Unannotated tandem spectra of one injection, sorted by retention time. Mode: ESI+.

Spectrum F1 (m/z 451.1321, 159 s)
434.219 : 56%; 426.992 : 69%; 409.889 : 68%; 407.095 : 72%; 389.013 : 100%; 363.019 : 67%; 345.070 : 83%; 256.989 : 59%
168.939 : 51%; 133.044 : 72%

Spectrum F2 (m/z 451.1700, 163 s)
434.264 : 82%; 407.125 : 50%; 363.192 : 43%; 345.008 : 61%; 312.960 : 38%; 300.964 : 51%; 212.974 : 51%; 177.046 : 60%
168.987 : 48%; 133.123 : 100%

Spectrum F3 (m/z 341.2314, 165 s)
322.995 : 46%; 322.303 : 40%; 322.060 : 100%; 312.115 : 66%; 307.120 : 54%; 296.029 : 39%; 285.117 : 57%; 249.116 : 39%
137.165 : 36%; 117.045 : 41%

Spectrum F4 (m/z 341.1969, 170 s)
321.946 : 91%; 312.158 : 84%; 296.231 : 70%; 295.022 : 83%; 294.147 : 71%; 282.087 : 79%; 255.121 : 100%; 249.022 : 63%
228.053 : 73%; 112.085 : 83%

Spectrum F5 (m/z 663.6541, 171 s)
645.012 : 11%; 628.035 : 17%; 608.410 : 19%; 607.709 : 11%; 607.295 : 100%; 552.258 : 40%; 551.260 : 63%; 497.250 : 9%
496.254 : 18%; 495.206 : 34%

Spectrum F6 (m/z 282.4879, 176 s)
266.282 : 19%; 265.226 : 84%; 264.115 : 11%; 247.194 : 100%; 191.207 : 13%; 177.086 : 17%; 163.165 : 14%; 149.085 : 15%
135.097 : 12%; 109.109 : 13%

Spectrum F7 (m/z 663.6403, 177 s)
646.026 : 18%; 608.282 : 37%; 607.256 : 100%; 552.279 : 42%; 551.261 : 75%; 497.140 : 12%; 496.295 : 32%; 495.279 : 28%
334.076 : 9%; 332.143 : 8%

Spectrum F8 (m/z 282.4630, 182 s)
266.164 : 13%; 265.208 : 100%; 248.220 : 17%; 247.178 : 92%; 191.138 : 9%; 163.100 : 12%; 137.112 : 9%; 135.048 : 10%
125.074 : 11%; 121.105 : 13%

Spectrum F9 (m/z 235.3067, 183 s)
207.037 : 33%; 203.010 : 66%; 191.099 : 85%; 189.115 : 81%; 185.082 : 100%; 175.056 : 66%; 159.078 : 92%; 157.072 : 55%
142.035 : 32%; 133.062 : 38%

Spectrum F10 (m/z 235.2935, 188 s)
217.036 : 69%; 203.050 : 82%; 193.151 : 37%; 191.012 : 61%; 189.103 : 85%; 185.059 : 46%; 179.087 : 40%; 175.001 : 60%
159.096 : 100%; 131.068 : 40%

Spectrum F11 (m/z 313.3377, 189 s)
297.144 : 38%; 296.238 : 49%; 295.928 : 60%; 267.258 : 65%; 267.031 : 36%; 257.040 : 100%; 231.112 : 33%; 227.148 : 58%
171.117 : 43%; 118.112 : 36%

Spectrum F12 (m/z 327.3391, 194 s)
283.117 : 14%; 239.070 : 14%; 221.082 : 14%; 177.061 : 33%; 134.049 : 7%; 133.066 : 100%

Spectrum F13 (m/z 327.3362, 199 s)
310.183 : 15%; 309.201 : 16%; 309.023 : 32%; 283.245 : 29%; 239.025 : 29%; 221.066 : 24%; 220.787 : 28%; 177.038 : 66%
148.145 : 17%; 133.062 : 100%

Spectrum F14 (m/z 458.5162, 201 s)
441.035 : 6%; 439.076 : 6%; 396.212 : 26%; 352.174 : 10%; 309.117 : 12%; 308.136 : 69%; 265.068 : 13%; 264.116 : 100%
221.111 : 8%; 220.075 : 64%

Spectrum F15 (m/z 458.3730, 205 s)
449.003 : 31%; 440.229 : 42%; 440.052 : 48%; 434.147 : 34%; 423.079 : 35%; 350.241 : 32%; 338.100 : 35%; 308.140 : 84%
264.092 : 59%; 220.085 : 100%

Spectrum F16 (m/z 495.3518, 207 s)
479.109 : 97%; 478.201 : 88%; 477.164 : 67%; 476.925 : 93%; 475.948 : 69%; 434.133 : 53%; 389.057 : 51%; 300.996 : 100%
256.977 : 98%; 177.128 : 49%

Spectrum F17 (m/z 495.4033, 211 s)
485.946 : 52%; 479.142 : 100%; 478.104 : 49%; 476.942 : 98%; 460.016 : 43%; 452.916 : 49%; 452.130 : 39%; 447.741 : 50%
389.955 : 49%; 349.118 : 45%

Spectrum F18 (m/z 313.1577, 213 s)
297.095 : 100%; 295.232 : 14%; 267.074 : 12%; 253.175 : 10%; 227.119 : 8%; 187.997 : 19%; 177.053 : 19%; 147.035 : 8%
145.064 : 29%; 123.085 : 11%

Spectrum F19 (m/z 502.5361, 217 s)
483.880 : 5%; 396.175 : 39%; 353.154 : 22%; 352.205 : 64%; 309.155 : 16%; 308.181 : 100%; 265.057 : 10%; 264.104 : 96%
220.145 : 56%; 176.141 : 22%

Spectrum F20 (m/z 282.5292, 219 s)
266.252 : 15%; 265.218 : 68%; 248.171 : 14%; 247.161 : 100%; 177.061 : 9%; 153.076 : 8%; 149.127 : 16%; 139.077 : 8%
135.074 : 12%; 107.115 : 11%

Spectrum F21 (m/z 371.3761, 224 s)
355.163 : 19%; 353.091 : 20%; 351.348 : 16%; 283.068 : 24%; 265.080 : 17%; 238.991 : 14%; 177.064 : 61%; 176.843 : 47%
134.034 : 16%; 133.064 : 100%

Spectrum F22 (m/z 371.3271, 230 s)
355.181 : 100%; 354.855 : 66%; 353.062 : 58%; 352.088 : 50%; 336.020 : 50%; 327.110 : 68%; 323.991 : 57%; 256.272 : 41%
177.136 : 43%; 133.090 : 68%

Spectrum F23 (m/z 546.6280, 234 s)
530.206 : 18%; 529.137 : 16%; 484.277 : 21%; 440.178 : 15%; 396.251 : 78%; 353.195 : 44%; 352.188 : 67%; 308.127 : 100%
264.128 : 77%; 220.116 : 29%

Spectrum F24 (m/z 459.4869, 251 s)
442.010 : 21%; 415.153 : 53%; 371.192 : 27%; 309.063 : 21%; 221.059 : 21%; 196.148 : 22%; 178.020 : 20%; 177.079 : 69%
174.998 : 24%; 133.104 : 100%

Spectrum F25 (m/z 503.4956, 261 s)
459.209 : 86%; 415.177 : 38%; 371.204 : 39%; 327.123 : 51%; 283.083 : 43%; 266.933 : 28%; 266.112 : 29%; 219.004 : 43%
177.142 : 28%; 177.015 : 100%

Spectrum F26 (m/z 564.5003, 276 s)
549.336 : 5%; 548.270 : 36%; 547.235 : 100%; 545.030 : 4%; 530.079 : 6%; 435.312 : 10%; 354.130 : 5%; 353.145 : 5%
322.186 : 5%

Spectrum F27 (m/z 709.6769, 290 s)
693.287 : 75%; 692.234 : 29%; 691.996 : 43%; 691.384 : 26%; 691.076 : 30%; 690.098 : 100%; 689.734 : 53%; 671.888 : 26%
622.248 : 40%; 621.868 : 27%

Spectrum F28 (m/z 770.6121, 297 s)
754.258 : 24%; 753.335 : 100%; 752.695 : 7%; 734.963 : 10%; 734.253 : 6%; 733.023 : 6%; 708.129 : 5%; 647.321 : 6%
536.177 : 5%; 519.051 : 5%

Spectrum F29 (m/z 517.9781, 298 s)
501.142 : 72%; 499.987 : 51%; 499.067 : 73%; 498.235 : 67%; 483.019 : 61%; 481.145 : 55%; 473.139 : 44%; 386.125 : 100%
342.157 : 51%; 261.741 : 38%

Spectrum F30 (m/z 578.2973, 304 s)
562.039 : 35%; 561.175 : 100%; 560.117 : 36%; 559.184 : 41%; 522.269 : 13%; 521.138 : 31%; 515.935 : 15%; 477.962 : 14%
323.013 : 17%; 309.173 : 16%

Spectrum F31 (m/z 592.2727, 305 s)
577.206 : 46%; 576.055 : 100%; 575.303 : 40%; 575.015 : 71%; 574.020 : 93%; 573.034 : 87%; 556.074 : 43%; 533.113 : 37%
503.178 : 37%; 339.208 : 98%

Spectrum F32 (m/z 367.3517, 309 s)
358.122 : 12%; 349.008 : 18%; 321.108 : 18%; 295.081 : 15%; 281.018 : 29%; 254.992 : 10%; 237.922 : 9%; 237.028 : 100%
221.065 : 18%; 169.004 : 15%

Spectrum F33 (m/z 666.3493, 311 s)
650.271 : 38%; 649.250 : 100%; 648.308 : 22%; 647.102 : 23%; 631.291 : 13%; 629.820 : 13%; 608.270 : 21%; 607.024 : 11%
552.284 : 31%; 367.111 : 12%

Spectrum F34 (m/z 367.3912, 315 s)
358.146 : 31%; 352.060 : 14%; 350.113 : 31%; 349.170 : 30%; 348.048 : 22%; 343.911 : 16%; 321.990 : 14%; 295.096 : 20%
237.040 : 100%; 199.084 : 17%

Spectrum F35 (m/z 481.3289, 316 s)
464.119 : 7%; 463.052 : 24%; 462.144 : 6%; 438.039 : 22%; 437.066 : 100%; 419.088 : 5%; 365.078 : 9%; 335.052 : 6%

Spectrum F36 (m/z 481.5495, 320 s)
472.154 : 14%; 465.157 : 18%; 464.129 : 27%; 463.069 : 45%; 462.118 : 14%; 439.149 : 12%; 438.130 : 27%; 437.093 : 100%
335.087 : 21%; 199.046 : 12%

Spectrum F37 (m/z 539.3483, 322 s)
522.125 : 9%; 521.079 : 19%; 520.052 : 10%; 503.114 : 7%; 496.070 : 24%; 495.069 : 100%; 441.178 : 7%; 349.012 : 8%
308.930 : 11%; 236.038 : 11%

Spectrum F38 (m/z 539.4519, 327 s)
522.071 : 15%; 521.105 : 24%; 520.034 : 18%; 507.096 : 15%; 502.076 : 10%; 497.062 : 11%; 496.071 : 27%; 495.093 : 100%
477.075 : 10%; 393.161 : 9%

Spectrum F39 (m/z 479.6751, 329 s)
463.116 : 9%; 462.139 : 16%; 461.129 : 45%; 437.118 : 18%; 436.112 : 23%; 435.065 : 100%; 393.083 : 7%; 365.047 : 16%
351.081 : 7%; 333.041 : 16%

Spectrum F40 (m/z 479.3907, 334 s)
463.162 : 35%; 462.187 : 45%; 461.134 : 30%; 443.205 : 10%; 437.104 : 100%; 436.078 : 10%; 435.098 : 39%; 365.083 : 11%
351.036 : 9%; 333.035 : 14%

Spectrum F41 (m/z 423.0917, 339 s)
405.065 : 49%; 404.060 : 87%; 403.160 : 13%; 387.055 : 21%; 386.075 : 34%; 256.989 : 20%; 239.989 : 26%; 238.981 : 23%
237.993 : 100%; 219.978 : 26%

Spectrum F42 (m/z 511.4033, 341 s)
502.207 : 14%; 495.096 : 30%; 494.091 : 48%; 493.208 : 15%; 493.079 : 100%; 492.186 : 19%; 488.933 : 11%; 473.932 : 11%
465.932 : 11%; 291.085 : 13%

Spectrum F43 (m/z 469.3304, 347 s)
452.037 : 28%; 451.078 : 100%; 365.095 : 7%; 323.031 : 7%; 237.044 : 11%

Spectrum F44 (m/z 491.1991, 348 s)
473.127 : 16%; 464.105 : 25%; 463.103 : 100%; 445.127 : 15%; 421.068 : 16%; 405.078 : 58%; 363.047 : 25%; 349.082 : 13%
345.073 : 26%; 317.029 : 51%

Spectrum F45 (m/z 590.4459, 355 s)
573.007 : 34%; 571.987 : 100%; 555.037 : 21%; 554.020 : 42%; 529.026 : 16%; 528.055 : 46%; 511.103 : 16%; 510.011 : 50%
480.073 : 9%; 466.115 : 8%

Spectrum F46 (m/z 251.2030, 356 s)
233.022 : 100%; 221.039 : 75%; 207.040 : 22%; 191.110 : 5%

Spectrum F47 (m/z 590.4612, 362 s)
574.056 : 5%; 572.976 : 37%; 572.001 : 100%; 556.045 : 6%; 555.031 : 20%; 554.024 : 34%; 529.067 : 19%; 528.053 : 36%
511.074 : 12%; 510.063 : 42%

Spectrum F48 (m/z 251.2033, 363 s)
233.030 : 100%; 221.047 : 58%; 207.049 : 14%; 191.002 : 5%

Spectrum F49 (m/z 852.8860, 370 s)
833.367 : 25%; 815.502 : 8%; 810.465 : 14%; 783.374 : 16%; 765.388 : 8%; 707.389 : 35%; 706.422 : 100%; 572.031 : 8%
399.286 : 7%; 398.279 : 17%

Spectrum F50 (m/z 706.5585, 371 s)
689.051 : 19%; 688.161 : 15%; 687.466 : 21%; 687.047 : 24%; 671.050 : 18%; 667.967 : 13%; 561.290 : 47%; 560.281 : 100%
399.298 : 29%; 398.318 : 76%

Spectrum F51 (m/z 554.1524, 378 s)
544.805 : 32%; 537.143 : 86%; 536.058 : 100%; 535.204 : 52%; 534.995 : 63%; 510.017 : 49%; 509.113 : 61%; 507.386 : 36%
474.194 : 34%; 288.108 : 78%

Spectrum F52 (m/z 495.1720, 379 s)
451.073 : 5%; 366.044 : 18%; 365.067 : 100%; 323.041 : 5%; 237.043 : 10%

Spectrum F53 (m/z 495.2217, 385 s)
478.256 : 6%; 477.991 : 9%; 477.071 : 15%; 476.041 : 33%; 451.153 : 9%; 409.096 : 8%; 366.081 : 27%; 365.065 : 100%
323.070 : 6%; 237.021 : 7%

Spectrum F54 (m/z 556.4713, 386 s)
540.013 : 100%; 537.976 : 46%; 520.150 : 35%; 513.034 : 90%; 512.054 : 60%; 510.974 : 30%; 496.250 : 32%; 495.029 : 31%
487.119 : 57%; 481.030 : 42%

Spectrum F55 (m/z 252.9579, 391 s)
233.976 : 9%; 232.989 : 72%; 223.067 : 100%; 221.046 : 12%; 219.041 : 20%; 217.003 : 19%; 209.019 : 12%; 191.045 : 24%
163.095 : 10%; 139.005 : 8%

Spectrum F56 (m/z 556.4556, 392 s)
548.229 : 22%; 540.202 : 40%; 539.966 : 38%; 539.138 : 50%; 538.254 : 34%; 537.196 : 100%; 525.211 : 24%; 521.298 : 21%
514.089 : 34%; 327.014 : 26%

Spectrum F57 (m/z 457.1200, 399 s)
440.189 : 27%; 439.215 : 100%; 438.170 : 22%; 437.179 : 54%; 436.867 : 12%; 423.079 : 23%; 421.199 : 35%; 419.195 : 41%
383.167 : 11%; 189.052 : 13%

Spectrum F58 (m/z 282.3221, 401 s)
266.298 : 11%; 265.254 : 79%; 264.130 : 15%; 263.083 : 18%; 248.175 : 15%; 247.159 : 100%; 177.075 : 19%; 163.116 : 13%
149.089 : 15%; 111.107 : 15%

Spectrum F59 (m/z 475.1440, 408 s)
455.173 : 55%; 447.085 : 100%; 429.115 : 54%; 389.081 : 66%; 387.139 : 37%; 363.059 : 61%; 361.072 : 45%; 343.069 : 44%
329.211 : 43%; 317.042 : 63%

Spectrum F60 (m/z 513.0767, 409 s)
495.156 : 13%; 494.106 : 5%; 493.180 : 8%; 471.092 : 5%; 455.197 : 8%; 443.129 : 9%; 403.212 : 9%; 388.156 : 20%
387.179 : 100%; 317.075 : 19%

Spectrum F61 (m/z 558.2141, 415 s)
539.975 : 16%; 520.412 : 22%; 517.482 : 22%; 516.307 : 30%; 515.050 : 89%; 514.084 : 46%; 497.026 : 22%; 496.039 : 35%
471.095 : 40%; 470.058 : 100%

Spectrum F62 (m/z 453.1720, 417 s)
435.168 : 100%; 433.045 : 72%; 365.089 : 31%; 339.057 : 40%; 323.010 : 54%; 321.002 : 83%; 275.097 : 56%; 253.020 : 67%
237.013 : 31%; 234.998 : 82%

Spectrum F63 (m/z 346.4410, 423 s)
330.084 : 15%; 329.054 : 100%; 328.120 : 5%; 204.052 : 6%; 203.050 : 50%; 202.042 : 75%; 185.019 : 8%; 184.040 : 7%
158.088 : 13%; 156.056 : 12%

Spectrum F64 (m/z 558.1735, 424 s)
556.211 : 73%; 541.296 : 67%; 541.082 : 97%; 540.349 : 82%; 539.980 : 100%; 539.205 : 96%; 538.145 : 94%; 528.229 : 71%
471.035 : 71%; 453.184 : 68%

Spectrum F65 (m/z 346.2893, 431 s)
329.057 : 82%; 328.843 : 43%; 327.134 : 16%; 310.230 : 16%; 300.148 : 13%; 276.098 : 16%; 256.984 : 13%; 202.998 : 41%
202.038 : 100%; 187.111 : 14%

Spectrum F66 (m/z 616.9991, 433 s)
600.118 : 69%; 599.209 : 100%; 598.018 : 37%; 597.242 : 34%; 589.553 : 31%; 584.189 : 29%; 579.168 : 31%; 558.197 : 28%
557.151 : 58%; 543.243 : 34%

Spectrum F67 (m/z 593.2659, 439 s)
577.256 : 26%; 561.233 : 27%; 559.180 : 24%; 477.165 : 22%; 461.187 : 100%; 443.224 : 12%; 377.148 : 19%; 361.132 : 20%
345.139 : 15%; 245.100 : 11%

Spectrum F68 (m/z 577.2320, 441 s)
560.135 : 40%; 559.061 : 60%; 558.211 : 37%; 543.297 : 40%; 487.035 : 30%; 461.197 : 39%; 445.223 : 39%; 445.015 : 100%
350.085 : 35%; 329.159 : 32%

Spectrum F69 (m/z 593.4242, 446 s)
577.188 : 40%; 575.156 : 21%; 561.245 : 44%; 559.200 : 26%; 477.135 : 18%; 462.179 : 28%; 461.201 : 100%; 377.135 : 38%
361.082 : 30%; 277.116 : 22%

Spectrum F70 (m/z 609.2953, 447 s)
590.133 : 12%; 577.243 : 21%; 575.243 : 26%; 493.137 : 17%; 478.191 : 23%; 477.178 : 100%; 393.146 : 11%; 377.152 : 19%
345.113 : 22%; 261.089 : 15%

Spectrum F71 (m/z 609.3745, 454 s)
577.193 : 28%; 576.268 : 12%; 575.239 : 27%; 478.195 : 24%; 477.190 : 100%; 393.139 : 16%; 377.130 : 29%; 359.138 : 11%
293.105 : 17%; 277.083 : 16%

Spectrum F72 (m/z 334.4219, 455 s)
317.148 : 53%; 316.206 : 100%; 315.043 : 14%; 254.193 : 13%; 229.167 : 10%; 228.198 : 20%; 224.052 : 19%; 220.128 : 11%
210.196 : 13%; 206.054 : 16%

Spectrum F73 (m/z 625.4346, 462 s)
593.195 : 16%; 592.198 : 10%; 591.227 : 29%; 494.218 : 19%; 493.141 : 100%; 459.233 : 10%; 393.121 : 36%; 361.108 : 16%
293.124 : 16%; 261.051 : 10%

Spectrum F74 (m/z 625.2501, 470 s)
608.133 : 18%; 607.180 : 31%; 594.202 : 19%; 593.205 : 44%; 592.204 : 27%; 591.240 : 46%; 494.178 : 21%; 493.180 : 100%
394.139 : 15%; 393.081 : 18%

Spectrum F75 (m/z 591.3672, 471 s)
573.237 : 29%; 572.151 : 23%; 559.217 : 41%; 558.244 : 18%; 557.178 : 42%; 475.161 : 26%; 461.204 : 16%; 460.181 : 27%
459.198 : 100%; 359.144 : 31%

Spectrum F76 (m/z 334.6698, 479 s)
318.271 : 11%; 317.134 : 100%; 316.141 : 20%; 272.235 : 30%; 243.139 : 8%; 223.992 : 8%; 205.062 : 8%; 195.077 : 7%
194.063 : 42%; 117.053 : 9%

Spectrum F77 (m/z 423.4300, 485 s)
407.243 : 41%; 405.197 : 57%; 377.205 : 25%; 360.265 : 100%; 337.106 : 24%; 335.087 : 66%; 295.088 : 40%; 272.226 : 47%
254.222 : 27%; 228.190 : 42%

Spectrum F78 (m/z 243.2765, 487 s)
225.026 : 13%; 223.215 : 9%; 201.070 : 6%; 199.084 : 7%; 185.030 : 8%; 173.073 : 14%; 171.053 : 5%; 159.095 : 6%
145.991 : 11%; 135.041 : 100%

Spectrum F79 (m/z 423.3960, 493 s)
407.167 : 16%; 406.197 : 22%; 405.235 : 100%; 404.167 : 16%; 387.226 : 17%; 339.149 : 15%; 337.126 : 34%; 283.092 : 23%
281.122 : 21%; 265.116 : 17%

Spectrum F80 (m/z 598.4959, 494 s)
581.319 : 7%; 580.080 : 9%; 492.381 : 11%; 449.305 : 25%; 448.365 : 100%; 405.343 : 17%; 404.318 : 54%; 360.363 : 19%
254.225 : 26%; 210.194 : 19%

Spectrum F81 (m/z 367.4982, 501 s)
350.208 : 9%; 334.181 : 28%; 333.137 : 82%; 242.121 : 16%; 222.078 : 19%; 221.045 : 18%; 208.049 : 10%; 207.070 : 100%
194.075 : 18%; 193.040 : 9%

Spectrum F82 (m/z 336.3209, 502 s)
319.222 : 70%; 318.162 : 26%; 317.127 : 92%; 316.329 : 34%; 225.027 : 44%; 209.111 : 19%; 208.086 : 45%; 207.036 : 100%
194.077 : 64%; 180.099 : 34%

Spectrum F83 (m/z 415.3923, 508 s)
397.118 : 14%; 295.075 : 29%; 279.016 : 8%; 277.043 : 12%; 275.026 : 16%; 259.026 : 6%; 133.047 : 19%; 127.045 : 8%
120.094 : 9%; 119.105 : 100%

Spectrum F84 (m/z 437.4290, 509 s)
419.174 : 8%; 418.129 : 6%; 407.141 : 9%; 358.234 : 21%; 357.255 : 92%; 304.017 : 12%; 303.048 : 100%; 279.010 : 18%
243.001 : 8%; 169.088 : 8%

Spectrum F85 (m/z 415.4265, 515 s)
397.089 : 9%; 295.071 : 25%; 278.954 : 6%; 277.025 : 13%; 275.002 : 15%; 247.028 : 7%; 133.062 : 15%; 120.054 : 5%
119.089 : 100%

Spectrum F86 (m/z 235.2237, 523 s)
217.052 : 100%; 193.050 : 39%; 191.041 : 82%; 189.033 : 96%; 176.062 : 29%; 173.042 : 42%; 165.011 : 16%; 159.056 : 37%
149.051 : 14%; 131.026 : 14%

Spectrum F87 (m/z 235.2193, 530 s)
217.048 : 70%; 193.037 : 20%; 191.106 : 52%; 189.093 : 100%; 176.102 : 19%; 175.106 : 17%; 173.068 : 27%; 163.141 : 26%
159.027 : 32%; 131.087 : 14%

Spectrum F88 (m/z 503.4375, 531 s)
487.183 : 43%; 485.122 : 65%; 484.260 : 32%; 483.996 : 86%; 332.284 : 22%; 318.242 : 100%; 316.216 : 25%; 273.019 : 23%
257.071 : 21%; 210.098 : 21%

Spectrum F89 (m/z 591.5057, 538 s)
575.199 : 61%; 574.150 : 93%; 573.272 : 93%; 572.439 : 62%; 572.124 : 70%; 561.034 : 33%; 555.203 : 38%; 489.299 : 100%
451.122 : 53%; 345.052 : 69%

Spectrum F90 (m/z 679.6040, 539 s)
660.292 : 16%; 592.260 : 6%; 578.286 : 7%; 577.335 : 17%; 522.124 : 6%; 519.247 : 6%; 352.122 : 13%; 351.157 : 100%
350.171 : 16%; 335.165 : 15%

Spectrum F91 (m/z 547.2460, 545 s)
531.029 : 7%; 530.027 : 23%; 529.047 : 81%; 497.081 : 16%; 489.079 : 6%; 488.117 : 39%; 487.116 : 100%

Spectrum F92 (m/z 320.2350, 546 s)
301.223 : 29%; 301.027 : 20%; 300.312 : 100%; 285.178 : 33%; 283.098 : 74%; 282.167 : 43%; 256.214 : 33%; 212.117 : 46%
159.022 : 17%; 148.990 : 15%

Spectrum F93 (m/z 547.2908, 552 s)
530.068 : 23%; 529.061 : 76%; 497.046 : 10%; 489.022 : 5%; 488.053 : 31%; 487.099 : 100%

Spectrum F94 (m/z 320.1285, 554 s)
316.174 : 19%; 303.222 : 6%; 302.261 : 31%; 301.249 : 20%; 300.276 : 100%; 299.128 : 7%; 285.219 : 7%; 283.193 : 13%
282.235 : 58%; 212.163 : 6%

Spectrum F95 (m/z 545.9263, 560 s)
529.070 : 52%; 503.035 : 30%; 502.069 : 63%; 488.032 : 12%; 487.084 : 58%; 472.047 : 34%; 471.052 : 100%; 470.068 : 31%
459.094 : 17%; 429.081 : 28%

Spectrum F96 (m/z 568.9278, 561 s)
567.059 : 12%; 552.064 : 23%; 551.131 : 12%; 550.972 : 65%; 510.073 : 14%; 509.065 : 24%; 497.976 : 29%; 497.028 : 100%
493.061 : 19%; 467.077 : 12%

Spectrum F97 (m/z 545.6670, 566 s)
529.066 : 32%; 503.045 : 21%; 502.074 : 53%; 487.982 : 9%; 487.036 : 40%; 472.049 : 24%; 471.067 : 100%; 470.087 : 31%
459.056 : 15%; 429.041 : 29%

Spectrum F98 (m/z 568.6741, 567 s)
551.066 : 68%; 549.041 : 31%; 516.616 : 23%; 510.014 : 22%; 509.036 : 46%; 498.033 : 22%; 497.047 : 100%; 479.218 : 23%
467.042 : 28%; 333.225 : 33%

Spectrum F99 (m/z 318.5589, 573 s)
301.237 : 17%; 300.289 : 100%; 283.231 : 7%; 282.244 : 59%; 270.253 : 7%; 265.233 : 5%; 264.227 : 4%

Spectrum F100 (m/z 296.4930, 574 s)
280.195 : 18%; 279.188 : 100%; 278.221 : 9%; 261.185 : 23%; 243.167 : 11%; 170.182 : 7%; 135.119 : 9%; 127.099 : 7%

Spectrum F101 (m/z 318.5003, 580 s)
301.223 : 39%; 300.331 : 100%; 299.179 : 9%; 283.226 : 12%; 282.745 : 6%; 282.250 : 71%; 265.144 : 17%; 264.061 : 7%
199.116 : 6%; 106.034 : 8%

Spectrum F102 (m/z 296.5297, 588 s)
280.221 : 18%; 279.191 : 100%; 278.217 : 18%; 277.154 : 61%; 261.144 : 25%; 243.195 : 17%; 233.209 : 7%; 177.142 : 7%
170.103 : 6%; 156.153 : 6%

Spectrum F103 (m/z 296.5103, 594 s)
280.169 : 17%; 279.194 : 100%; 278.209 : 16%; 277.166 : 63%; 261.211 : 32%; 243.172 : 21%; 233.237 : 18%; 179.123 : 11%
135.097 : 12%; 127.103 : 10%

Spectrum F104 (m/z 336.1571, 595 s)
319.200 : 17%; 318.222 : 63%; 317.254 : 13%; 294.186 : 100%; 277.182 : 71%; 276.207 : 18%; 259.173 : 40%; 220.127 : 44%
206.119 : 32%; 163.113 : 10%

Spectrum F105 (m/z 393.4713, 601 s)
376.335 : 24%; 375.253 : 100%; 373.193 : 23%; 357.157 : 29%; 351.037 : 21%; 320.213 : 17%; 319.199 : 99%; 303.020 : 18%
261.274 : 18%; 249.210 : 19%

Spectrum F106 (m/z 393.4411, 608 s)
375.253 : 100%; 374.170 : 49%; 371.090 : 27%; 352.128 : 23%; 351.275 : 46%; 348.058 : 83%; 295.196 : 28%; 280.064 : 28%
267.167 : 29%; 250.057 : 37%

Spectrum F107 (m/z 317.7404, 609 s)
300.254 : 83%; 282.281 : 100%; 263.897 : 33%; 258.773 : 27%; 256.835 : 27%; 239.090 : 32%; 221.203 : 35%; 185.022 : 30%
170.095 : 37%; 160.178 : 22%

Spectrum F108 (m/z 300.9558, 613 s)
282.185 : 45%; 281.217 : 80%; 265.199 : 14%; 264.188 : 100%; 263.212 : 24%; 246.152 : 68%; 245.004 : 14%; 190.103 : 10%
186.158 : 9%; 175.182 : 11%

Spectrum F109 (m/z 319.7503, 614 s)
303.148 : 34%; 301.253 : 17%; 300.264 : 100%; 283.296 : 44%; 282.219 : 68%; 274.203 : 19%; 208.038 : 28%; 194.024 : 23%
191.116 : 11%; 187.158 : 26%

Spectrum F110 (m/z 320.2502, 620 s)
317.991 : 21%; 303.168 : 100%; 301.304 : 19%; 300.209 : 87%; 282.269 : 25%; 272.084 : 29%; 251.209 : 24%; 223.053 : 14%
194.068 : 33%; 170.959 : 22%

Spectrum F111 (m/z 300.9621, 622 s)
283.206 : 25%; 282.200 : 52%; 281.182 : 100%; 270.193 : 11%; 264.176 : 55%; 263.194 : 12%; 246.161 : 48%; 245.087 : 15%
175.179 : 9%; 122.132 : 10%

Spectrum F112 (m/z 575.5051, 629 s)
487.276 : 9%; 405.134 : 16%; 376.140 : 17%; 375.171 : 100%; 349.163 : 4%; 335.277 : 6%; 331.153 : 4%

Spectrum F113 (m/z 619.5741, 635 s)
602.273 : 40%; 601.272 : 64%; 600.263 : 50%; 499.297 : 48%; 419.215 : 100%; 322.175 : 39%; 321.239 : 99%; 320.205 : 77%
319.129 : 53%; 307.049 : 44%

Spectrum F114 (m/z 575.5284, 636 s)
558.307 : 36%; 557.300 : 70%; 556.231 : 40%; 539.836 : 23%; 455.292 : 33%; 405.195 : 100%; 391.237 : 41%; 375.170 : 59%
292.146 : 33%; 279.181 : 31%

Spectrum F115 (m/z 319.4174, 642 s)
302.324 : 14%; 301.179 : 45%; 300.149 : 100%; 298.980 : 16%; 283.224 : 62%; 282.322 : 70%; 252.241 : 26%; 239.022 : 15%
189.240 : 29%; 177.084 : 14%

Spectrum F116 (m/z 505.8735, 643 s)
421.198 : 6%; 381.145 : 6%; 351.080 : 9%; 350.109 : 16%; 349.112 : 100%; 348.163 : 4%; 300.128 : 11%; 299.160 : 59%
229.086 : 6%; 192.937 : 6%

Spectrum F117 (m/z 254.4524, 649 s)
237.195 : 80%; 219.179 : 100%; 163.156 : 19%; 149.122 : 22%; 137.130 : 11%; 135.158 : 19%; 123.119 : 9%; 121.117 : 8%
111.101 : 6%; 109.132 : 8%

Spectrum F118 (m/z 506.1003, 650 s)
349.066 : 12%; 299.119 : 11%; 254.205 : 100%; 237.193 : 9%; 219.138 : 8%; 163.178 : 4%

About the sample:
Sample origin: Fungi
MS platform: amaZon X
Preparation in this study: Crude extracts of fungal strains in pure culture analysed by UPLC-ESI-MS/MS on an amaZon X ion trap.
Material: crude extract of pure fungal culture
Setting: root endosphere isolate
Method: UPLC-ESI-MS/MS, amaZon X
Dataset: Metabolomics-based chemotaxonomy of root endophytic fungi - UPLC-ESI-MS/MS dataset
